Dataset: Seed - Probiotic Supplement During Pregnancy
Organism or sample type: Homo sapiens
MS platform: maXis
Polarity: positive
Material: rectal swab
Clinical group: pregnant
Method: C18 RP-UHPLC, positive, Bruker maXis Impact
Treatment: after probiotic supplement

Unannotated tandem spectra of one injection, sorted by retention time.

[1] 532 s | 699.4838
698.4683 (1), 699.3495 (1), 699.4831 (100)

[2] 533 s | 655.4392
197.1207 (1), 305.1498 (1), 337.1083 (6), 338.1114 (6), 339.1113 (1), 620.4249 (1), 632.4359 (6), 632.9385 (4), 633.4337 (2), 633.9328 (1), 652.4251 (1), 652.9321 (1), 653.4561 (1), 655.4377 (100)

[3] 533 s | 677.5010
87.0463 (8), 99.0818 (8), 108.0868 (14), 115.0779 (11), 117.0926 (25), 157.1225 (12), 175.1349 (12), 233.1780 (11), 337.1074 (40), 338.1106 (7), 365.1399 (100), 366.1427 (21), 675.4498 (7), 675.4979 (6)

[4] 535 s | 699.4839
698.4767 (4), 698.9800 (3), 699.4839 (100)

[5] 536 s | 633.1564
115.0804 (1), 223.0654 (1), 224.0648 (1), 225.0683 (1), 281.0546 (1), 355.0750 (1), 356.0734 (1), 357.0763 (3), 629.4814 (1), 630.4207 (1), 630.4994 (1), 630.8884 (1), 631.4269 (1), 633.1574 (100)

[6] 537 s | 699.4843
698.4758 (17), 698.9783 (11), 699.3347 (1), 699.4836 (100)

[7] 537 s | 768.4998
133.0877 (1), 146.9823 (1), 184.0765 (11), 242.0655 (1), 317.2094 (1), 337.1117 (4), 366.1454 (1), 561.5309 (1), 705.4399 (1), 707.5153 (1), 765.5455 (1), 766.5013 (1), 766.5714 (1), 768.4990 (100)

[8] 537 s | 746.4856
184.0755 (74), 185.0781 (4), 605.5565 (2), 698.4816 (4), 698.9766 (3), 744.6030 (4), 746.4873 (100)

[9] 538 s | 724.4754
115.0771 (1), 155.1032 (1), 337.2806 (1), 445.2876 (1), 621.3332 (2), 698.9688 (1), 699.4819 (1), 699.9893 (1), 721.3944 (1), 721.4714 (2), 722.4802 (1), 724.4743 (100)

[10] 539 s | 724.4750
124.0814 (1), 131.0755 (1), 291.2352 (1), 337.1124 (1), 365.1340 (1), 493.2753 (1), 593.3334 (2), 599.4382 (1), 621.3325 (2), 622.3402 (1), 698.9882 (1), 699.4762 (1), 721.4791 (3), 724.4737 (100)

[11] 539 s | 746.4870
133.0871 (1), 184.0756 (62), 185.0788 (3), 337.1101 (1), 605.5524 (3), 698.4767 (2), 698.9823 (1), 743.5197 (2), 744.5964 (3), 744.9752 (1), 746.4875 (100)

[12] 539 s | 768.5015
86.0966 (2), 162.9091 (2), 184.0754 (10), 337.1041 (2), 599.4272 (1), 680.9449 (2), 681.4480 (1), 687.4324 (1), 707.5074 (2), 765.4702 (1), 765.5150 (3), 766.4750 (1), 766.5704 (1), 768.4995 (100)

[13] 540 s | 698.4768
184.8931 (1), 339.2944 (1), 695.4702 (1), 696.4529 (1), 698.4767 (100)

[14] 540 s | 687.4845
115.0765 (49), 173.1207 (7), 175.1347 (10), 311.1883 (14), 329.2007 (8), 369.2300 (8), 387.2376 (29), 389.2556 (7), 445.2863 (24), 503.3262 (12), 684.4606 (100), 684.9631 (77), 685.4631 (29), 685.9639 (10)

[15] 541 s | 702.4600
365.1391 (7), 698.4749 (9), 698.9779 (84), 699.4820 (100), 699.9843 (49), 700.4893 (22), 702.4618 (100)

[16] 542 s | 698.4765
184.8908 (2), 337.1042 (1), 339.2946 (1), 371.2452 (1), 389.2554 (1), 438.3042 (1), 525.8547 (1), 583.4016 (1), 614.3879 (1), 695.4003 (1), 695.4564 (1), 696.5002 (1), 696.5571 (1), 698.4758 (100)

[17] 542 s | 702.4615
87.0448 (1), 108.0875 (3), 117.0931 (2), 175.1347 (1), 184.0747 (1), 337.1109 (1), 339.2903 (2), 365.1392 (5), 698.4791 (2), 698.9772 (29), 699.4827 (48), 699.9854 (31), 700.4890 (11), 702.4615 (100)

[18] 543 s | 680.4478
177.1147 (2), 337.1093 (22), 338.1145 (3), 365.1402 (41), 366.1431 (10), 367.1469 (1), 661.4546 (3), 661.9609 (2), 676.9590 (2), 677.3914 (1), 677.4544 (9), 677.9548 (6), 678.4641 (2), 680.4469 (100)

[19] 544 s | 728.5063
184.0764 (1), 337.1089 (1), 702.4514 (1), 724.4741 (1), 724.9749 (6), 725.4916 (8), 725.8361 (6), 725.9798 (2), 726.1754 (5), 726.5099 (2), 726.8397 (1), 728.5061 (100)

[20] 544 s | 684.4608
295.0106 (1), 366.1353 (1), 387.2436 (1), 632.4492 (1), 661.4584 (5), 661.9642 (5), 662.4676 (2), 680.4466 (1), 680.9506 (25), 681.4528 (19), 681.9517 (7), 682.4578 (2), 682.9537 (1), 684.4614 (100)

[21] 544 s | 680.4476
337.1090 (19), 338.1120 (4), 365.1417 (37), 366.1446 (10), 367.1467 (1), 419.2298 (1), 441.2458 (1), 661.4596 (5), 661.9597 (2), 662.4576 (1), 677.4561 (4), 677.9671 (2), 678.4519 (1), 680.4464 (100)

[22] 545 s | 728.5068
724.9781 (1), 725.5010 (3), 725.8393 (4), 725.9775 (1), 726.1724 (3), 726.5068 (1), 728.5064 (100)

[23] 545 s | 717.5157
117.0924 (79), 157.1039 (31), 175.1357 (66), 184.0752 (54), 233.1776 (39), 313.2023 (35), 331.2141 (37), 371.2443 (35), 389.2566 (100), 447.2973 (93), 505.3418 (88), 563.3821 (63), 621.4291 (60), 679.4689 (51)

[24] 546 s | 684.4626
338.1020 (1), 367.1482 (1), 423.3718 (1), 658.4298 (1), 661.4607 (5), 661.9604 (4), 662.4648 (1), 680.4488 (1), 680.9504 (23), 681.4519 (19), 681.9530 (6), 682.4614 (2), 682.9588 (1), 684.4615 (100)

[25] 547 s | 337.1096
83.0854 (6), 86.0600 (5), 93.0704 (10), 96.0879 (5), 97.1042 (8), 337.1080 (100)

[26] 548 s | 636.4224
89.0602 (1), 177.1160 (1), 243.1200 (1), 271.1598 (1), 325.2024 (5), 333.2126 (1), 337.1104 (2), 413.2697 (2), 573.3469 (1), 573.8541 (1), 574.3485 (1), 633.4323 (3), 633.4819 (1), 636.4200 (100)

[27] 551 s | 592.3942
333.1759 (2), 337.1074 (3), 529.3279 (2), 589.4175 (11), 590.4244 (5), 592.3944 (100)

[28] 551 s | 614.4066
90.9785 (2), 184.8930 (2), 337.1102 (2), 356.0681 (2), 419.2285 (2), 424.3701 (3), 611.3557 (3), 611.4903 (2), 614.4089 (100)

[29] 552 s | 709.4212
108.0880 (10), 115.0776 (7), 117.0912 (11), 157.1249 (8), 175.1357 (10), 365.1412 (33), 366.1468 (9), 653.3618 (8), 706.4756 (78), 706.8247 (7), 706.9763 (61), 707.4091 (27), 707.4786 (30), 709.4215 (100)

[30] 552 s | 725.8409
99.0848 (2), 117.0932 (2), 337.1091 (7), 438.2853 (2), 593.2726 (2), 611.2767 (3), 612.2704 (2), 621.3258 (2), 667.3447 (11), 668.3449 (5), 679.4665 (2), 723.4025 (53), 723.5146 (4), 725.8392 (100)

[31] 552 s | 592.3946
155.0711 (4), 307.1903 (3), 333.1697 (6), 337.1111 (3), 589.4168 (25), 589.5697 (3), 589.9105 (3), 590.4195 (11), 592.3952 (100)

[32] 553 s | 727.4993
337.1068 (2), 724.4128 (1), 724.4964 (1), 725.4224 (1), 725.5034 (31), 725.8386 (38), 727.4982 (100)

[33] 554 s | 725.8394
177.1198 (2), 337.1105 (4), 337.2805 (2), 338.1142 (2), 447.3013 (2), 505.3565 (1), 563.3839 (2), 593.3443 (2), 621.3306 (2), 622.3370 (2), 721.7786 (1), 723.4069 (5), 723.4671 (1), 725.8403 (100)

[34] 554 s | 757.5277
184.0764 (100), 185.0797 (4), 757.5286 (75)

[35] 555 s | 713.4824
115.0769 (2), 117.0929 (2), 175.1358 (1), 184.0754 (1), 387.2453 (1), 447.2997 (1), 467.3146 (1), 505.3422 (1), 690.4798 (6), 690.9793 (4), 691.4839 (2), 709.9656 (1), 710.4735 (2), 713.4825 (100)

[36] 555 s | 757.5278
125.0023 (2), 184.0760 (75), 185.0776 (3), 757.5273 (100)

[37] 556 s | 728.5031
184.0765 (4), 337.1105 (6), 725.4167 (3), 725.5058 (83), 725.8380 (100), 726.1729 (72), 726.5059 (49), 726.8410 (10), 726.9843 (5), 728.5046 (65)

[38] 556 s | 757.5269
184.0759 (33), 185.0789 (1), 757.5270 (100)

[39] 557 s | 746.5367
117.0923 (35), 175.1360 (22), 184.0755 (100), 233.1777 (15), 331.2140 (12), 389.2539 (27), 447.2985 (31), 505.3380 (29), 506.3418 (9), 563.3818 (25), 621.4265 (27), 679.4704 (17), 680.4788 (9), 737.5132 (16)

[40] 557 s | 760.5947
184.0760 (30), 757.5273 (100), 758.0289 (90), 758.5299 (46), 759.0313 (17), 760.5930 (3)

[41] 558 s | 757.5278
184.0761 (16), 185.0791 (1), 757.5274 (100)

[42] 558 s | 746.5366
117.0927 (60), 157.1053 (27), 175.1354 (62), 184.0756 (100), 186.1264 (34), 233.1783 (32), 331.2134 (34), 389.2564 (76), 447.2994 (96), 505.3408 (74), 563.3840 (58), 621.4274 (50), 679.4684 (47), 737.5134 (37)

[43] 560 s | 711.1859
108.0869 (51), 115.0757 (51), 117.0922 (76), 157.1256 (66), 175.1352 (52), 233.1758 (42), 262.2586 (44), 365.1379 (100), 366.1436 (78), 389.2606 (44), 447.3022 (54), 621.4284 (46), 708.4655 (50), 709.4644 (92)

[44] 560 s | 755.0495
115.0779 (4), 117.0926 (4), 175.1343 (4), 184.0761 (100), 186.1266 (4), 389.2572 (4), 447.2985 (11), 505.3425 (9), 563.3854 (5), 621.4366 (5), 679.4673 (4), 752.4848 (10), 752.9917 (5), 753.4943 (7)

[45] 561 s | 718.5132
184.0761 (100), 380.2510 (44), 389.2592 (24), 409.2756 (39), 409.7750 (24), 438.2934 (67), 438.7932 (38), 447.2992 (46), 467.3162 (39), 467.8165 (37), 496.3363 (39), 496.8368 (25), 525.3558 (31), 554.3779 (26)

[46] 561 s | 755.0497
115.0755 (3), 117.0929 (3), 157.1064 (3), 184.0755 (100), 186.1254 (3), 331.2118 (4), 389.2541 (6), 447.2995 (5), 505.3400 (3), 563.3801 (5), 621.4272 (5), 679.4598 (3), 737.5090 (3), 751.5226 (3)

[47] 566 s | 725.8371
87.0451 (1), 337.1072 (1), 380.2483 (1), 389.2586 (1), 438.7954 (1), 447.3009 (1), 467.3147 (1), 475.2978 (1), 496.8407 (1), 612.4241 (1), 722.5435 (2), 723.1542 (1), 723.5382 (1), 725.8387 (100)

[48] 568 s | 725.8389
81.0323 (1), 87.0443 (1), 115.0775 (1), 117.0923 (1), 174.0729 (1), 184.0763 (1), 337.1134 (1), 337.2749 (1), 380.2479 (1), 389.2579 (1), 467.3145 (1), 722.5406 (1), 723.5291 (2), 725.8387 (100)

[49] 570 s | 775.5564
115.0770 (35), 117.0925 (92), 175.1354 (64), 186.1262 (32), 233.1779 (42), 313.2037 (32), 331.2139 (34), 389.2563 (85), 447.2984 (100), 505.3416 (95), 563.3826 (72), 621.4252 (83), 679.4661 (55), 737.5109 (46)

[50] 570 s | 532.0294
174.0734 (5), 189.0090 (6), 191.0229 (7), 247.0528 (7), 249.0652 (7), 318.7997 (12), 336.8088 (8), 363.7949 (8), 365.1508 (6), 381.8010 (8), 408.7982 (10), 426.7982 (8), 464.8294 (6), 532.0298 (100)

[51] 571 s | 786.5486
184.0760 (4), 786.5480 (100)

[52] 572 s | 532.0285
174.0759 (7), 184.8904 (6), 191.0267 (5), 232.1174 (5), 249.0725 (6), 275.1670 (13), 305.0920 (5), 318.7968 (7), 337.1047 (4), 365.1456 (5), 408.7948 (5), 451.7913 (5), 453.7889 (5), 532.0297 (100)

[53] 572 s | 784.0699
115.0778 (6), 117.0923 (10), 146.9843 (9), 175.1337 (6), 184.0762 (100), 186.1268 (7), 389.2563 (6), 447.2961 (8), 563.3818 (5), 599.5089 (7), 679.4641 (6), 723.5039 (6), 725.4986 (6), 725.8331 (7)

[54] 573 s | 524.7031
117.0916 (14), 298.3549 (7), 313.2060 (7), 331.2097 (9), 371.2441 (9), 389.2554 (18), 390.2629 (7), 447.3021 (29), 448.3053 (10), 467.3053 (7), 467.8159 (8), 505.3365 (9), 521.3937 (7), 522.6030 (100)

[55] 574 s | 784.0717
117.0918 (7), 146.9837 (6), 175.1367 (4), 184.0759 (100), 185.0769 (6), 389.2559 (6), 447.3014 (4), 505.3476 (6), 563.3857 (5), 599.5035 (8), 621.4275 (7), 723.5006 (5), 725.8358 (5), 737.5107 (4)

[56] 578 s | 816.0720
155.0808 (1), 337.1066 (1), 338.1091 (1), 365.1379 (1), 785.5350 (1), 786.5490 (3), 787.0470 (2), 787.5515 (1), 788.0648 (1), 813.5032 (1), 813.5897 (1), 813.7080 (1), 814.5682 (4), 816.0709 (100)

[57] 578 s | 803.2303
117.0910 (4), 175.1340 (8), 233.1779 (5), 331.2145 (5), 389.2552 (5), 447.2982 (8), 448.2961 (4), 505.3395 (7), 563.3781 (7), 621.4291 (6), 737.5099 (6), 772.0285 (4), 795.5480 (4), 803.2283 (100)

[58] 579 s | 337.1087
88.0758 (6), 97.1038 (5), 102.0938 (5), 335.3000 (4), 337.1094 (100)

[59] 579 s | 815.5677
814.5613 (4), 815.0669 (3), 815.5686 (100), 815.9193 (1)

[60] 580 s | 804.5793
117.0914 (17), 175.1359 (13), 186.1265 (15), 233.1762 (9), 389.2567 (18), 447.2997 (25), 505.3368 (17), 563.3856 (24), 621.4235 (20), 622.4328 (8), 679.4746 (17), 737.5046 (15), 795.5467 (9), 802.8924 (100)
